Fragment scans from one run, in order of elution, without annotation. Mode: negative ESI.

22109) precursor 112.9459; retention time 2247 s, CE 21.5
• 68.994 999

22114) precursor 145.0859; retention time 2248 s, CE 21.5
• 71.017 302
• 78.049 53
• 83.049 428
• 99.080 193
• 100.932 353
• 101.059 519
• 101.932 64
• 115.919 999
• 116.920 95
• 116.927 52
• 145.086 382

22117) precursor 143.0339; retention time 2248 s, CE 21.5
• 51.960 795
• 82.000 809
• 96.855 681
• 99.044 718
• 113.925 999
• 143.034 838

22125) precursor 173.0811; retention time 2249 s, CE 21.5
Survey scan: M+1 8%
• 59.012 62
• 76.958 31
• 78.953 56
• 111.080 680
• 112.984 101
• 127.111 43
• 129.054 31
• 129.091 55
• 155.886 66
• 156.894 61
• 173.081 999

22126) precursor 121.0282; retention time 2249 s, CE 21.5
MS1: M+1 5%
• 61.285 25
• 61.987 31
• 70.545 183
• 84.571 24
• 97.267 31
• 100.830 28
• 106.760 25
• 121.028 999

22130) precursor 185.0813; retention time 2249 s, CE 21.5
• 71.068 186
• 123.081 65
• 125.096 232
• 140.899 808
• 141.002 49
• 141.091 586
• 156.894 999
• 185.081 465

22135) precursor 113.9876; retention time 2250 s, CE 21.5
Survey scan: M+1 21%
• 59.049 48
• 68.994 999
• 69.998 849
• 113.988 166

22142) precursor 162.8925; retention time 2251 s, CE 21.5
• 101.040 10
• 108.931 9
• 118.991 31
• 119.049 45
• 138.993 9
• 162.893 999

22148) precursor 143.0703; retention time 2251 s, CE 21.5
• 52.970 622
• 84.044 698
• 102.938 744
• 139.833 725
• 143.071 999

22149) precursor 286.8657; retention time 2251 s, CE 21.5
• 112.984 164
• 160.888 137
• 254.875 999

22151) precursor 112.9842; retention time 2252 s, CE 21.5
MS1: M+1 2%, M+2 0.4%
• 68.994 999
• 112.984 104

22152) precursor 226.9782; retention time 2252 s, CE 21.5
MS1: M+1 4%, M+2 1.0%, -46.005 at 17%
• 68.994 72
• 112.984 999

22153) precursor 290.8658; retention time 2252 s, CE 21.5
• 68.979 344
• 164.888 112
• 258.876 999
• 290.867 42

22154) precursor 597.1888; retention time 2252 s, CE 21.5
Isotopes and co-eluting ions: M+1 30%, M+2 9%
• 100.932 175
• 112.984 179
• 115.919 514
• 158.974 999

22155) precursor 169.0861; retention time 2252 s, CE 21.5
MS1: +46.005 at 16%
• 71.049 51
• 97.065 55
• 125.060 108
• 125.096 999
• 169.086 448

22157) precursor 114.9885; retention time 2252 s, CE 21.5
• 54.965 41
• 68.994 999
• 71.012 45
• 97.930 63
• 99.924 322
• 114.988 105

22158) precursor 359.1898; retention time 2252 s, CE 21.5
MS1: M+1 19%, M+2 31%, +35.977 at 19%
• 52.978 345
• 71.948 270
• 88.040 305
• 112.984 506
• 124.963 348
• 216.896 324
• 233.166 999
• 295.181 600
• 329.844 334

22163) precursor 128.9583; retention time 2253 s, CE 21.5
• 56.061 197
• 68.996 159
• 70.048 738
• 70.052 999
• 85.028 857
• 100.018 158
• 101.022 427

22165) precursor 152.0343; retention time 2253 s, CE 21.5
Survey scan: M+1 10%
• 64.084 29
• 72.938 34
• 78.958 71
• 100.950 32
• 108.044 54
• 122.037 37
• 152.034 999

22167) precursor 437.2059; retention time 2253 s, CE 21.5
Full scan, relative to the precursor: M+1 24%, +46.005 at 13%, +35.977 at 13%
• 68.994 90
• 112.984 999

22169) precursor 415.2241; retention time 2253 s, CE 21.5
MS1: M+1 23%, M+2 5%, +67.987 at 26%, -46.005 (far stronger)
• 54.705 100
• 55.984 86
• 56.726 102
• 57.429 89
• 68.845 87
• 69.408 999
• 69.412 623
• 89.596 85
• 97.269 98
• 112.984 106
• 281.037 114

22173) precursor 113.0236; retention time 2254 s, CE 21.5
• 68.994 999

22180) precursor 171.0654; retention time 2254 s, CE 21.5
• 68.994 65
• 70.980 247
• 70.984 113
• 74.960 269
• 76.956 543
• 102.955 160
• 109.064 96
• 111.080 77
• 112.984 999
• 117.007 97
• 127.075 754
• 127.111 124
• 171.065 531

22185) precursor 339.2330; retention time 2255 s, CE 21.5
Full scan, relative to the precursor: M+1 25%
• 163.111 38
• 339.233 999

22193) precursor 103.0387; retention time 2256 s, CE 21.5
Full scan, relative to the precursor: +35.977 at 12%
• 57.033 999
• 59.049 242
• 61.987 80
• 103.039 218

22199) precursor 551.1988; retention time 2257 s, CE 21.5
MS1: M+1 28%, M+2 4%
• 68.994 106
• 112.984 999

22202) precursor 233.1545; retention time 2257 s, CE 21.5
• 71.105 50
• 83.048 22
• 97.064 15
• 112.984 68
• 138.999 192
• 144.951 16
• 157.884 76
• 158.881 55
• 158.891 48
• 159.064 19
• 159.893 86
• 188.943 66
• 200.863 43
• 200.939 271
• 201.863 17
• 201.940 313
• 233.153 999

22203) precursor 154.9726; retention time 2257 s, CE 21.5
• 58.990 114
• 60.986 252
• 68.994 176
• 112.984 999

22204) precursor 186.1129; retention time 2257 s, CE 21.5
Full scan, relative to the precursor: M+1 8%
• 125.096 545
• 142.094 25
• 142.897 136
• 158.892 223
• 186.113 999

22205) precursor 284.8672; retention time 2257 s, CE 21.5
• 112.984 120
• 158.889 109
• 252.877 999

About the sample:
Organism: Solanum lycopersicum
Instrument: Thermo Q Exactive Plus Orbitrap
This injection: treatment: control (no waterlogging); strain: Moneymaker; extract: isopropanol/chloroform/methanol lipid extraction; method: C30 reversed phase, negative mode; material: roots
Data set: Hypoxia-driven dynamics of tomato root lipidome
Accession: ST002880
